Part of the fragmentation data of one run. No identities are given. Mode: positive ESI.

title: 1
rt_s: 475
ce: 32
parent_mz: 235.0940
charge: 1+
peaks:
  69.9295: 16
  84.9593: 24
  179.1068: 21
  189.0442: 26
  203.0589: 19
  207.0527: 18
  220.9865: 35
  221.0743: 20
  235.0962: 100

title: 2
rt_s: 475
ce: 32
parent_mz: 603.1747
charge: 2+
peaks:
  84.0443: 6
  84.0804: 7
  86.0965: 17
  101.0702: 3
  102.0546: 3
  110.0711: 12
  120.0808: 8
  129.1022: 17
  136.0750: 7
  172.6423: 3
  173.1276: 9
  184.1069: 3
  381.1757: 3
  523.2470: 3
  585.3323: 6
  586.3188: 4
  603.1696: 100
  1183.3760: 21
  1184.3450: 11

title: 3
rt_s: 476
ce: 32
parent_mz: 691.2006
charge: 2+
peaks:
  102.0556: 2
  110.0715: 6
  113.9629: 2
  129.1031: 5
  136.0754: 3
  159.0487: 2
  185.1643: 2
  223.1079: 2
  249.1236: 2
  441.1933: 2
  572.2688: 2
  585.9379: 2
  691.2026: 100
  695.3510: 2
  1359.4143: 21
  1360.4401: 12

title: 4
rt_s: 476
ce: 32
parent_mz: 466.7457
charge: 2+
peaks:
  67.2725: 14
  70.0654: 16
  72.0809: 47
  74.0602: 57
  75.7539: 14
  84.0446: 41
  86.0965: 38
  102.0562: 16
  118.0871: 53
  129.6763: 16
  130.0661: 18
  140.0706: 24
  147.9265: 18
  159.0930: 86
  168.0669: 19
  203.1032: 100
  220.2819: 19
  231.0981: 64
  269.1269: 21
  304.1619: 28
  345.0829: 18
  394.2120: 46
  516.2501: 26
  629.3336: 28
  702.3870: 73
  703.4117: 23
  831.4319: 33

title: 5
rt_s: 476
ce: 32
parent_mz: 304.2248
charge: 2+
peaks:
  58.0654: 21
  84.0810: 47
  112.1129: 58
  123.7339: 16
  129.1387: 33
  202.1585: 31
  202.8734: 24
  211.1657: 36
  215.1310: 20
  218.8683: 83
  220.8848: 46
  231.3317: 16
  295.2183: 18
  304.2241: 100
  322.9586: 20

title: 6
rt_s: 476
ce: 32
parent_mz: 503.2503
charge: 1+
peaks:
  76.9460: 6
  91.0549: 9
  143.0881: 7
  153.0411: 22
  157.1023: 8
  158.8805: 6
  159.0782: 8
  159.1164: 7
  171.1192: 7
  185.0960: 15
  191.1044: 7
  201.1285: 11
  213.1275: 10
  217.1222: 6
  230.1793: 6
  231.1375: 12
  279.1752: 9
  294.2923: 6
  297.1859: 36
  302.7692: 8
  315.1955: 100
  333.2071: 31
  485.2380: 51
  503.2508: 37

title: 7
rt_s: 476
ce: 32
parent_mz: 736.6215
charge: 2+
peaks:
  110.0715: 100
  120.0810: 27
  129.1028: 58
  136.0762: 35
  154.9879: 9
  159.0464: 12
  208.1074: 11
  302.7678: 13
  319.1357: 9
  381.1671: 18
  381.6704: 13
  437.7019: 12
  721.3438: 14
  731.8645: 12
  732.6102: 17
  733.0841: 17
  736.6252: 31
  810.0302: 15

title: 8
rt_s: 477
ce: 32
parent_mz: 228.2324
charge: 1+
peaks:
  55.9348: 11
  84.0815: 7
  96.9959: 6
  167.9185: 10
  168.1027: 7
  168.8950: 10
  168.9251: 83
  182.9416: 7
  183.9131: 36
  185.9274: 56
  186.9362: 47
  196.9208: 10
  201.9228: 11
  203.9384: 100
  204.9445: 8
  213.9197: 14
  213.9602: 25
  215.0586: 8
  228.2314: 94

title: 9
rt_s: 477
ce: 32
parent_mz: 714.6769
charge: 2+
peaks:
  101.0701: 16
  110.0707: 51
  119.0828: 12
  120.0804: 20
  129.1015: 42
  130.0506: 14
  135.5461: 16
  136.0751: 50
  159.0475: 27
  178.8767: 12
  185.1646: 30
  203.1014: 16
  231.0949: 14
  233.1612: 16
  235.1417: 19
  1405.3805: 85
  1406.3585: 100
  1407.3362: 47

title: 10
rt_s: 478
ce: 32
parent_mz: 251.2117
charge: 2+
peaks:
  58.0658: 21
  68.0218: 6
  82.6690: 7
  84.0808: 14
  93.1511: 7
  98.9843: 14
  105.0337: 12
  112.1119: 22
  173.0090: 8
  174.9532: 9
  188.9696: 58
  193.0877: 9
  202.9851: 8
  204.9689: 11
  206.9801: 84
  214.1673: 14
  218.9811: 66
  220.9951: 13
  236.9916: 73
  242.6987: 100
  243.2000: 22
  251.2141: 43
  312.1275: 8
  373.2830: 17
  444.3598: 9

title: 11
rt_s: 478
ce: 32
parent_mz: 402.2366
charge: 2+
peaks:
  59.3290: 57
  110.0709: 100
  145.5588: 49
  208.9580: 61
  289.5410: 52
  335.2619: 61
  337.8311: 58
  363.5311: 84

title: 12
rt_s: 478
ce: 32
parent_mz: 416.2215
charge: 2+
peaks:
  70.0653: 18
  72.0809: 66
  84.0444: 19
  86.0963: 17
  102.0550: 9
  112.0868: 13
  115.0872: 11
  118.0864: 63
  130.0656: 28
  132.0805: 13
  159.0919: 100
  170.0613: 6
  187.0849: 22
  241.0841: 9
  287.1392: 12
  334.6794: 44
  335.1806: 16
  343.6823: 12
  348.6787: 15
  369.1866: 9
  397.1819: 43
  482.2668: 19
  500.2753: 7
  510.2689: 28
  668.3516: 14
  696.3445: 20
  697.3524: 8
  714.3490: 6

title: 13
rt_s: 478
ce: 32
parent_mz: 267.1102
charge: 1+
peaks:
  59.9352: 27
  105.0338: 27
  154.1319: 27
  197.0817: 100
  209.0811: 33

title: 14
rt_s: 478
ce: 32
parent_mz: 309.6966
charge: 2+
peaks:
  65.9874: 18
  84.0808: 70
  99.1281: 18
  110.0719: 100
  135.3987: 16
  140.2364: 16
  190.8748: 33
  208.5806: 16
  208.8826: 43
  214.7280: 16
  218.8682: 49
  220.8797: 16
  235.9523: 19
  236.8814: 23
  262.8935: 36
  263.8976: 19
  277.0699: 18
  284.1746: 29
  299.1984: 26
  300.6920: 91
  309.6992: 56

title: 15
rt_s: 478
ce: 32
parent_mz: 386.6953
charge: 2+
peaks:
  71.6109: 10
  84.0445: 100
  86.0968: 84
  88.2964: 11
  101.0708: 34
  112.1106: 10
  121.9940: 13
  129.0664: 17
  132.1037: 34
  197.1289: 45
  241.1183: 21
  242.1513: 13
  243.1331: 17
  248.1159: 13
  254.1510: 15
  298.1396: 22
  331.4466: 13
  371.9469: 14
  565.7209: 11

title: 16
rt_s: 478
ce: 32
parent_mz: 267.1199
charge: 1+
peaks:
  84.0802: 7
  90.0378: 6
  105.0337: 11
  120.0835: 7
  136.8567: 7
  141.1702: 6
  154.1787: 6
  193.0844: 8
  197.0823: 38
  207.0955: 8
  235.0943: 8
  267.1193: 100

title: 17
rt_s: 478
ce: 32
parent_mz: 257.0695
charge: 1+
peaks:
  52.0004: 5
  77.0707: 4
  84.0802: 6
  84.9597: 25
  105.0334: 16
  148.8519: 6
  160.9916: 20
  162.8984: 7
  168.9286: 6
  179.0019: 72
  182.9074: 11
  186.9393: 6
  196.9226: 7
  197.0125: 100
  197.0518: 3
  198.9019: 7
  200.9202: 9
  204.9495: 7
  211.0240: 22
  214.9350: 9
  215.0226: 12
  216.9147: 25
  224.9196: 27
  229.0343: 7
  234.9246: 6
  242.9290: 98
  243.0147: 10

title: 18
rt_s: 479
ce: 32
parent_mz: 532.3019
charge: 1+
peaks:
  86.0966: 80
  110.0713: 41
  120.0810: 31
  148.8534: 18
  532.3000: 100

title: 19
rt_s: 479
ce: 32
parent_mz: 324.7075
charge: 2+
peaks:
  110.0714: 57
  112.1118: 38
  156.5929: 38
  202.8744: 51
  218.8668: 54
  220.8817: 64
  296.9583: 36
  308.9753: 43
  309.9405: 41
  310.9323: 46
  315.7072: 100
  316.2132: 37
  324.7085: 63

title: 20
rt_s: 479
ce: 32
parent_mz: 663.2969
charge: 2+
peaks:
  101.0704: 24
  110.0713: 100
  120.0809: 45
  126.0546: 19
  129.1021: 39
  136.0762: 33
  159.0475: 31
  177.0587: 16
  233.1670: 19
  302.7659: 16
  302.8322: 15
  395.0197: 16
  571.2492: 15

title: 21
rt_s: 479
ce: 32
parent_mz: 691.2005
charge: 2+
peaks:
  101.0708: 2
  102.0553: 2
  110.0709: 8
  120.0808: 3
  129.1030: 11
  130.0502: 3
  136.0754: 8
  159.0470: 2
  185.1666: 3
  211.6428: 2
  226.0792: 3
  227.0661: 2
  355.1273: 2
  356.1116: 3
  426.7103: 2
  469.1967: 4
  684.6891: 3
  691.1994: 100
  1359.4432: 19
  1360.3787: 11

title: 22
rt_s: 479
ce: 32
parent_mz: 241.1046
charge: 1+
peaks:
  105.0337: 100
  106.0373: 8
  168.0579: 11
  183.9124: 13
  186.0680: 4
  194.9736: 7
  201.9218: 4
  208.9890: 21
  212.9842: 11
  226.9969: 27
  227.9355: 4
  229.0008: 7
  241.1052: 40

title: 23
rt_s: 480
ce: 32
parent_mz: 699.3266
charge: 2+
peaks:
  101.0705: 9
  110.0716: 92
  120.0807: 61
  121.0840: 19
  129.1018: 16
  136.0754: 18
  147.0763: 10
  195.0805: 8
  213.0985: 35
  233.1661: 40
  234.1667: 16
  245.0791: 10
  261.1581: 12
  284.1338: 11
  662.3219: 9
  677.3309: 100
  677.8329: 52
  692.6935: 14
  699.3336: 20
  866.4289: 8
  866.9443: 8
  916.9525: 25
  917.4479: 45
  917.9250: 11
  932.4388: 9
  990.4923: 8
  990.9772: 17
  1141.5109: 10

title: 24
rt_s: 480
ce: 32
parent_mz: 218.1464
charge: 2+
peaks:
  54.9787: 9
  55.9342: 9
  84.0809: 15
  99.0804: 13
  100.1124: 11
  107.0201: 10
  129.0917: 22
  138.0915: 17
  140.0023: 9
  145.0501: 12
  152.0903: 12
  183.9103: 11
  186.0080: 14
  187.0026: 28
  187.9758: 17
  189.9915: 11
  190.0261: 16
  190.9973: 15
  195.1440: 43
  195.6452: 12
  203.9672: 10
  204.0122: 12
  205.0130: 100
  209.1394: 17
  218.1449: 31
  269.0323: 9
  269.1024: 9
  302.7992: 13

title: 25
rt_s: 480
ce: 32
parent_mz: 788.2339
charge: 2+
peaks:
  110.0715: 100
  111.0751: 5
  120.0656: 29
  126.0549: 6
  130.0497: 7
  136.0751: 20
  171.0768: 20
  183.1499: 6
  189.0872: 31
  199.0705: 8
  207.0970: 28
  225.0980: 11
  249.0969: 6
  252.1073: 6
  267.1087: 10
  629.2606: 6
  753.2955: 8
  788.2257: 42
  867.3773: 6
  876.3535: 9
  876.9619: 7
  880.6078: 9
  880.8542: 24
  881.1931: 21
  881.4272: 6
  910.4177: 6
  926.3787: 5
  1553.4374: 7

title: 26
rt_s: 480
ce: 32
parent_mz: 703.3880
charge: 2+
peaks:
  110.0718: 50
  120.0808: 41
  129.1024: 43
  136.0751: 12
  147.0749: 9
  159.0488: 15
  165.1026: 13
  276.1362: 14
  381.1645: 20
  381.6718: 11
  382.1778: 10
  688.0374: 19
  688.3572: 13
  703.3920: 100

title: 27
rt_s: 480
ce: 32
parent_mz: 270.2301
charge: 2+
peaks:
  60.8828: 51
  63.4052: 59
  77.8100: 47
  84.0454: 58
  84.9604: 92
  96.2071: 45
  105.0333: 52
  112.1127: 77
  129.1392: 99
  170.7893: 53
  179.0043: 86
  197.0123: 84
  203.2233: 100
  223.9960: 59
  241.9546: 79
  256.9056: 92

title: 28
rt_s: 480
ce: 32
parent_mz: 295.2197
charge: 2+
peaks:
  84.0813: 18
  90.9782: 13
  112.1123: 59
  120.0822: 12
  129.1389: 77
  185.0606: 34
  190.8727: 26
  195.8759: 19
  201.8669: 13
  203.2243: 35
  208.8837: 39
  218.8684: 27
  228.1029: 13
  236.8792: 48
  248.9075: 30
  250.8943: 41
  251.8620: 14
  254.8897: 18
  259.1444: 100
  262.8916: 28
  263.6888: 12
  266.9692: 14
  268.9059: 34
  280.9205: 12
  281.9142: 45
  285.1466: 20
  295.2224: 28
  302.7886: 12

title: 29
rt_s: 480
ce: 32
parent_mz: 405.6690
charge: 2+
peaks:
  218.5435: 91
  302.7797: 86
  334.2460: 98
  383.6705: 82
  446.9234: 100
  700.0724: 96

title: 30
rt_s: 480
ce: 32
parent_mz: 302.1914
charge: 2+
peaks:
  84.0809: 100
  85.2595: 21
  87.0054: 21
  106.8125: 21
  108.6773: 25
  111.7444: 19
  118.7188: 20
  121.0394: 29
  129.9178: 20
  130.0863: 27
  139.0517: 33
  144.1138: 22
  270.6761: 24
  270.9164: 29
  276.4180: 20
  284.1815: 37
  288.9277: 43
  293.1849: 55
  336.2548: 26

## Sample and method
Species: Homo sapiens
MS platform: Thermo Q Exactive HF-X Orbitrap
Clinical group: low semen quality
Material: seminal plasma
Birth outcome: Not-live birth
This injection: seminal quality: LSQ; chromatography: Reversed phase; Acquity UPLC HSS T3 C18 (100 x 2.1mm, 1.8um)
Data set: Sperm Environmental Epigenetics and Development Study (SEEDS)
